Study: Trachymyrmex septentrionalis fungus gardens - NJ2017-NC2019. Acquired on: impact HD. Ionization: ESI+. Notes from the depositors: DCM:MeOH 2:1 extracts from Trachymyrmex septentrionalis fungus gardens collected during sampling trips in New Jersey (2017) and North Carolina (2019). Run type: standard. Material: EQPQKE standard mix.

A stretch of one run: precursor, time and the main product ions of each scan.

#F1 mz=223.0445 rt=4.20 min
strong (>50%): m/z 208.9919,207.0116
medium (15-50%): m/z 209.9917,191.9785,190.9780
weak (<15%): m/z 214.9715,210.9939,208.0136,196.9513,194.9731,192.9750,151.0010,91.0202,73.0085

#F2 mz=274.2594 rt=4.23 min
strong (>50%): m/z 274.2591
medium (15-50%): m/z 256.2467
weak (<15%): m/z 257.2538,230.2290,213.2188,212.2193,106.0530,102.0583,88.0402,70.0260

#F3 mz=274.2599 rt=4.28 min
strong (>50%): m/z 274.2590
medium (15-50%): m/z 256.2484
weak (<15%): m/z 257.2518,230.2298,145.0403,106.0544,102.0578,88.0404,70.0264

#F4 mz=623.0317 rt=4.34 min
strong (>50%): m/z 623.0320,540.0034
medium (15-50%): m/z 558.0156,477.9856,475.9888,455.9818,393.9638
weak (<15%): m/z 541.0073,478.9842,457.9791,415.9662,413.9708,395.9598,351.9502,333.9390,331.9426,291.9240,290.9136,289.9303,269.9228

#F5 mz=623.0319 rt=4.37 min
strong (>50%): m/z 623.0319,540.0037
medium (15-50%): m/z 558.0149,477.9847,475.9895,455.9831,413.9695,393.9624
weak (<15%): m/z 559.0212,541.0077,478.9852,457.9791,415.9664,395.9590,353.9449,351.9510,331.9429,329.9451,290.9142,289.9297,287.9336,269.9222

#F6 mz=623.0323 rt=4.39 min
strong (>50%): m/z 623.0320,540.0039
medium (15-50%): m/z 558.0145,477.9853,475.9897,455.9826,393.9629
weak (<15%): m/z 541.0071,478.9815,457.9794,415.9663,413.9712,395.9566,353.9456,351.9508,333.9396,331.9425,291.9252,290.9123,289.9287,269.9228

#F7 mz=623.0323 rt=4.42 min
strong (>50%): m/z 623.0317,540.0037
medium (15-50%): m/z 558.0156,477.9853,475.9897,455.9821,393.9627
weak (<15%): m/z 541.0052,457.9774,415.9652,413.9710,395.9587,373.9570,353.9446,351.9509,331.9435,289.9290,269.9222

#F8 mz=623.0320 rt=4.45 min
strong (>50%): m/z 623.0318,540.0041
medium (15-50%): m/z 558.0146,477.9854,475.9890,455.9823,393.9641
weak (<15%): m/z 541.0063,478.9826,457.9793,415.9653,413.9701,395.9580,353.9449,351.9502,331.9432,291.9247,290.9139,289.9284,269.9219,125.9615

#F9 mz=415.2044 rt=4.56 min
strong (>50%): m/z 119.0550
medium (15-50%): m/z 135.0524
weak (<15%): m/z 133.0372,120.0586,108.0575,107.0534,91.0189

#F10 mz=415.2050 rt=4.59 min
strong (>50%): m/z 119.0550
medium (15-50%): m/z 135.0526
weak (<15%): m/z 136.0562,133.0362,120.0584,107.0538,104.0298,91.0193

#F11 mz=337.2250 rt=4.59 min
strong (>50%): m/z 337.2220
weak (<15%): m/z 256.2472,127.0063

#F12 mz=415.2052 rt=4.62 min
strong (>50%): m/z 119.0553
weak (<15%): m/z 313.1950,135.0515,133.0374,120.0584,107.0532,91.0225

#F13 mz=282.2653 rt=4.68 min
strong (>50%): m/z 282.2663
medium (15-50%): m/z 264.2510,107.0537
weak (<15%): m/z 265.2554,262.2416,255.2718,254.2740,252.2548,135.0899,97.0685,83.0142

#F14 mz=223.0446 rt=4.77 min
strong (>50%): m/z 208.9924,207.0125,190.9787
weak (<15%): m/z 210.9913,209.9909,208.0149,196.9542,191.9782,189.0021,149.0215,84.9246

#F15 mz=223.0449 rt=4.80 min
strong (>50%): m/z 208.9918,207.0125,190.9792
weak (<15%): m/z 214.9662,210.9908,209.9914,208.0124,198.9698,196.9552,194.9760,193.9767,192.9726,191.9808,180.9595,178.9401,169.0117,150.9982,132.9859,73.0085

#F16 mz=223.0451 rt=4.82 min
strong (>50%): m/z 208.9914,207.0125,190.9791
weak (<15%): m/z 214.9662,210.9884,209.9909,208.0141,197.9536,196.9555,194.9718,192.9775,191.9782,189.0019,170.9922,169.0106,164.9602,162.9453,155.9488,150.9975,149.0193,118.9695,73.0089

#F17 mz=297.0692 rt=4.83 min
strong (>50%): m/z 283.0157,266.9845
medium (15-50%): m/z 285.0137,284.0165,281.0370,267.9846,265.0045,248.9733,225.0255,73.0085
weak (<15%): m/z 282.2659,282.0371,269.9868,268.9768,266.0013,228.9825,227.0080,226.0236,223.0084,208.9908,207.0106,91.0211

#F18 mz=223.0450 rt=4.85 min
strong (>50%): m/z 208.9905,207.0137,190.9784
medium (15-50%): m/z 208.0118
weak (<15%): m/z 169.0115,135.0026

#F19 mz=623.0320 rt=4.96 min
strong (>50%): m/z 623.0316,540.0035
medium (15-50%): m/z 558.0154,477.9848,475.9894,455.9826,393.9631
weak (<15%): m/z 541.0060,457.9786,415.9659,413.9702,373.9551,353.9462,351.9499,331.9429,291.9258,289.9292,269.9218

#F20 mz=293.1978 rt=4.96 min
strong (>50%): m/z 293.1979
weak (<15%): m/z 275.1890,237.1314,177.1055,165.1051,164.0942,122.0393,121.0339,109.0347

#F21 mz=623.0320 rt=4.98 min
strong (>50%): m/z 623.0311,540.0036
medium (15-50%): m/z 558.0149,477.9853,475.9888,455.9818,393.9629
weak (<15%): m/z 541.0063,478.9838,457.9785,415.9671,413.9702,373.9555,353.9458,351.9507,333.9378,331.9435,329.9462,290.9140,289.9294,269.9221,125.9618

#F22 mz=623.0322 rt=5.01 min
strong (>50%): m/z 623.0312,540.0034
medium (15-50%): m/z 558.0148,477.9845,475.9888,455.9823,393.9632
weak (<15%): m/z 541.0074,478.9856,457.9790,415.9651,413.9695,395.9597,353.9454,351.9511,331.9423,291.9265,289.9297,125.9623

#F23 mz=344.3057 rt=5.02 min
strong (>50%): m/z 282.2652
medium (15-50%): m/z 300.2776,283.2689,270.2627,264.2539,252.2526
weak (<15%): m/z 344.3031,326.2923,301.2812,271.2713,265.2574,254.2706,253.2602,226.2385,149.1048,97.0674,95.0515,93.0364,88.0406,86.0230,81.0333,60.0041

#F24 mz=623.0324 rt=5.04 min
strong (>50%): m/z 623.0316,540.0035
medium (15-50%): m/z 558.0145,477.9852,475.9897,455.9832,393.9635
weak (<15%): m/z 541.0062,478.9810,457.9787,415.9664,413.9699,395.9592,373.9544,353.9469,351.9504,331.9427,329.9462,291.9256,290.9134,289.9309,269.9231

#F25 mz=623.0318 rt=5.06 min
strong (>50%): m/z 623.0318,540.0038
medium (15-50%): m/z 558.0158,477.9851,475.9897,455.9814,393.9627
weak (<15%): m/z 559.0185,541.0055,478.9845,457.9793,415.9644,413.9699,395.9579,353.9459,351.9505,331.9432,329.9465,289.9305,287.9329,269.9219

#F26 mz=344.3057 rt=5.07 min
strong (>50%): m/z 300.2773,282.2640
medium (15-50%): m/z 270.2628,264.2515,254.2666,95.0515
weak (<15%): m/z 344.3026,326.3001,308.2820,302.2857,301.2789,283.2680,271.2674,265.2523,252.2536,109.0700,88.0420,86.0256,81.0339

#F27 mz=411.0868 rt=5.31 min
strong (>50%): m/z 411.0860
weak (<15%): m/z 409.1874,227.0215,225.0398

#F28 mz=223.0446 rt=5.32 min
strong (>50%): m/z 208.9916,207.0118,190.9781
medium (15-50%): m/z 209.9919
weak (<15%): m/z 214.9688,212.9860,210.9875,208.0121,198.9677,192.9585,191.9790,188.9988,178.9436,170.9885,169.0091,162.9453,150.9964,92.0248,73.0098

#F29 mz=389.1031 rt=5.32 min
strong (>50%): m/z 225.0246
medium (15-50%): m/z 299.0486,226.0250,223.0449,207.0124
weak (<15%): m/z 301.0472,300.0491,284.9964,283.0183,282.0374,281.0368,266.9845,265.0036,227.0208,224.0457,208.9930,208.0132,167.0311,149.0185

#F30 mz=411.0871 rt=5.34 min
strong (>50%): m/z 411.0865
weak (<15%): m/z 301.0508,228.0258,227.0238,226.0303,225.0454,225.0230,224.0460,209.0105,177.0668,149.0178

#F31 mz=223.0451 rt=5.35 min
strong (>50%): m/z 208.9917,207.0124,190.9799
medium (15-50%): m/z 209.9925,208.0132
weak (<15%): m/z 214.9665,210.9912,206.9746,196.9521,194.9759,192.9763,191.9803,188.9983,170.9908,169.0097,164.9601,162.9473,151.0011,132.9840,73.0085

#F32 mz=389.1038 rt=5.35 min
strong (>50%): m/z 225.0247
medium (15-50%): m/z 299.0489,226.0254,223.0449,207.0124
weak (<15%): m/z 301.0465,300.0487,284.9958,283.0172,282.0371,281.0372,266.9843,265.0048,227.0199,224.0454,208.9963,208.0126,167.0314,149.0186

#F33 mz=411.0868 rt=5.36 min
strong (>50%): m/z 411.0863
weak (<15%): m/z 409.1746,301.0457,228.0248,227.0246,226.0256,225.0365,223.0436,207.0127

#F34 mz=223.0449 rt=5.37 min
strong (>50%): m/z 208.9915,207.0125,190.9800
medium (15-50%): m/z 209.9921,169.0096
weak (<15%): m/z 210.9883,208.0132,196.9520,194.9724,192.9773,191.9794,189.0017,180.9582,178.9417,150.9968,132.9836,118.9668,73.0082

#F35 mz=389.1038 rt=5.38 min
strong (>50%): m/z 225.0247
medium (15-50%): m/z 299.0492,226.0255,223.0448,207.0121
weak (<15%): m/z 301.0469,300.0500,284.9978,284.0210,283.0165,282.0369,281.0364,266.9855,265.0049,227.0207,224.0464,208.9960,208.0133,167.0314,149.0186

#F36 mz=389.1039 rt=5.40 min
strong (>50%): m/z 225.0242
medium (15-50%): m/z 299.0474,223.0446,207.0123
weak (<15%): m/z 301.0492,300.0473,284.9954,284.0157,283.0191,281.0376,229.0076,228.0047,227.0188,226.0264,224.0453,208.0141,169.0299,167.0295,149.0194,91.0221,73.0101

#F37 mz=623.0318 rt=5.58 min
strong (>50%): m/z 623.0322,540.0039
medium (15-50%): m/z 558.0157,477.9847,475.9898,393.9631
weak (<15%): m/z 541.0071,478.9828,457.9782,455.9823,415.9655,413.9688,353.9454,351.9509,331.9434,329.9462,290.9132,289.9290,287.9338,269.9218,125.9618

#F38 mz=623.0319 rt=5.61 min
strong (>50%): m/z 623.0323,540.0040
medium (15-50%): m/z 558.0154,477.9857,475.9889,455.9829,393.9638
weak (<15%): m/z 559.0181,541.0073,478.9867,457.9788,415.9669,413.9708,395.9598,353.9465,351.9512,331.9427,311.9356,291.9251,290.9141,289.9306,287.9341

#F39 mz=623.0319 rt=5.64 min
strong (>50%): m/z 623.0308,540.0035
medium (15-50%): m/z 558.0139,477.9847,475.9894,455.9829,393.9631
weak (<15%): m/z 541.0050,478.9856,457.9760,415.9652,413.9693,395.9583,373.9564,351.9499,331.9424,290.9136,289.9296,287.9329,269.9217

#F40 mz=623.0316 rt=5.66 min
strong (>50%): m/z 623.0318,540.0037
medium (15-50%): m/z 558.0145,477.9843,475.9894,455.9823,393.9633
weak (<15%): m/z 541.0042,478.9869,457.9773,415.9655,413.9694,373.9546,351.9487,331.9416,311.9351,291.9246,290.9131,289.9288,287.9325,269.9232

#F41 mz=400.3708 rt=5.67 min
strong (>50%): m/z 300.2754,282.2647
medium (15-50%): m/z 400.3739,283.2689,270.2628,252.2494,144.1105
weak (<15%): m/z 383.3586,382.3735,364.3470,301.2816,265.2397,264.2556,254.2697,95.0519,83.0123

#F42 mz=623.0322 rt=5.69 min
strong (>50%): m/z 623.0322,540.0037
medium (15-50%): m/z 558.0148,477.9850,475.9897,455.9829,393.9621
weak (<15%): m/z 541.0072,478.9857,457.9807,415.9653,413.9708,395.9581,373.9575,353.9487,351.9509,333.9369,331.9431,290.9148,289.9290,269.9219,125.9618

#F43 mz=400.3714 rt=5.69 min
strong (>50%): m/z 300.2765,282.2654
medium (15-50%): m/z 400.3725,283.2700,270.2668,264.2534,252.2525,144.1114
weak (<15%): m/z 382.3600,301.2770,271.2646,265.2567,265.2351,254.2675,253.2564,145.1142,142.0963,109.0699,97.0656,95.0519,83.0489,81.0332

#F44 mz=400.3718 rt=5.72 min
strong (>50%): m/z 300.2774,282.2652
medium (15-50%): m/z 400.3707,270.2647,252.2530,144.1118
weak (<15%): m/z 382.3586,364.3476,301.2807,283.2689,271.2661,265.2567,264.2549,254.2669,238.2332,145.1187,135.0916,121.0738,109.0674,100.0793,97.0333,86.0243

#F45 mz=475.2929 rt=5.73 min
strong (>50%): m/z 363.1623,307.0981,251.0310
medium (15-50%): m/z 364.1664,308.1013
weak (<15%): m/z 473.3369,420.2379,325.1103,252.0327,174.9940,164.9032

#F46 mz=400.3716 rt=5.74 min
strong (>50%): m/z 300.2761,282.2650
medium (15-50%): m/z 283.2680,270.2641,254.2719,144.1115
weak (<15%): m/z 400.3740,382.3609,364.3502,301.2789,265.2694,264.2522,255.2726,253.2577,252.2547,142.0942,107.0531,95.0507,86.0249,83.0482,81.0323,79.0214

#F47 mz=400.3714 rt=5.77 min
strong (>50%): m/z 300.2771,282.2655
medium (15-50%): m/z 400.3704,283.2669,270.2645,254.2700,252.2503,144.1118
weak (<15%): m/z 382.3633,340.3478,301.2789,265.2385,264.2538,253.2624,212.2230,145.1149,135.0885,121.0709,109.0700,97.0665,95.0519,81.0331

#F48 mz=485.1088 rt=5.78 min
strong (>50%): m/z 485.1091
weak (<15%): m/z 300.0511,227.0211,224.0479,223.0445,133.0752

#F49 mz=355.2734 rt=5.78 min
strong (>50%): m/z 355.2729
weak (<15%): m/z 284.9975,113.0459,79.0168

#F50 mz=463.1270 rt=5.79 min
strong (>50%): m/z 299.0484,225.0245,223.0451
medium (15-50%): m/z 301.0466,300.0490,284.9960,281.0368,226.0245,207.0124
weak (<15%): m/z 355.0595,297.0686,286.9945,285.9976,283.0211,282.0370,266.9854,227.0214,224.0458,208.0109,167.0315,149.0195,73.0091

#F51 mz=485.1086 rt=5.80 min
strong (>50%): m/z 485.1084
weak (<15%): m/z 302.0489,301.0506,300.0517,299.0502,283.0351,227.0236,226.0266,225.0407,223.0452

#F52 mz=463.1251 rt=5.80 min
strong (>50%): m/z 299.0485,225.0244,223.0450
medium (15-50%): m/z 301.0472,300.0497,284.9967,281.0371,226.0250,224.0453,207.0115
weak (<15%): m/z 356.0604,355.0588,297.0688,285.9957,283.0195,282.0374,266.9847,227.0190,208.0118,167.0314,149.0181,73.0090

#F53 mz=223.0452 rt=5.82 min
strong (>50%): m/z 208.9917,207.0123,190.9789
medium (15-50%): m/z 209.9917,191.9814
weak (<15%): m/z 210.9904,210.9695,208.0096,196.9546,169.0097,150.9962,73.0085

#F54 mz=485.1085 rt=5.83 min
strong (>50%): m/z 485.1084
weak (<15%): m/z 356.0685,301.0446,300.0493,299.0477,286.9996,285.0068,284.0338,283.2426,283.0375,227.0206,226.0254,225.0435,225.0250,224.0433,223.0487

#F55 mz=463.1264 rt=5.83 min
strong (>50%): m/z 299.0487,225.0247,223.0450
medium (15-50%): m/z 300.0494,281.0376,226.0251,207.0120
weak (<15%): m/z 356.0606,355.0600,301.0472,297.0674,285.9951,284.9955,283.0185,282.0394,266.9838,227.0223,224.0457,208.0127,167.0304,149.0180,73.0094

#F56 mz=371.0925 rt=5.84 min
strong (>50%): m/z 284.9948
medium (15-50%): m/z 299.0503,268.9662,266.9837
weak (<15%): m/z 368.4156,355.0609,303.0086,300.0541,286.9940,285.9963,283.0155,282.0408,281.0331,267.9870,169.0125,167.0322,151.0906,150.9972,147.0379,73.0092

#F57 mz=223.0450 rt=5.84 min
strong (>50%): m/z 208.9918,207.0120,190.9785
weak (<15%): m/z 214.9653,210.9884,209.9941,208.0137,196.9533,191.9782,180.9541,169.0103,132.9861,73.0075

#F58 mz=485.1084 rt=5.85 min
strong (>50%): m/z 485.1078
weak (<15%): m/z 301.0486,283.0341,227.0242,225.0357,223.0472,209.0099

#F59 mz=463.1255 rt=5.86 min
strong (>50%): m/z 299.0486,225.0243,223.0456
medium (15-50%): m/z 301.0474,300.0492,284.9938,281.0356,226.0251
weak (<15%): m/z 357.0589,356.0680,355.0621,297.0692,285.9984,284.0176,283.0163,282.0382,227.0205,224.0452,208.0120,207.0121,167.0309,149.0193

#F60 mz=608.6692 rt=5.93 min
strong (>50%): m/z 608.6716
medium (15-50%): m/z 296.3174
weak (<15%): m/z 591.6570,590.6567,352.3861,297.3245
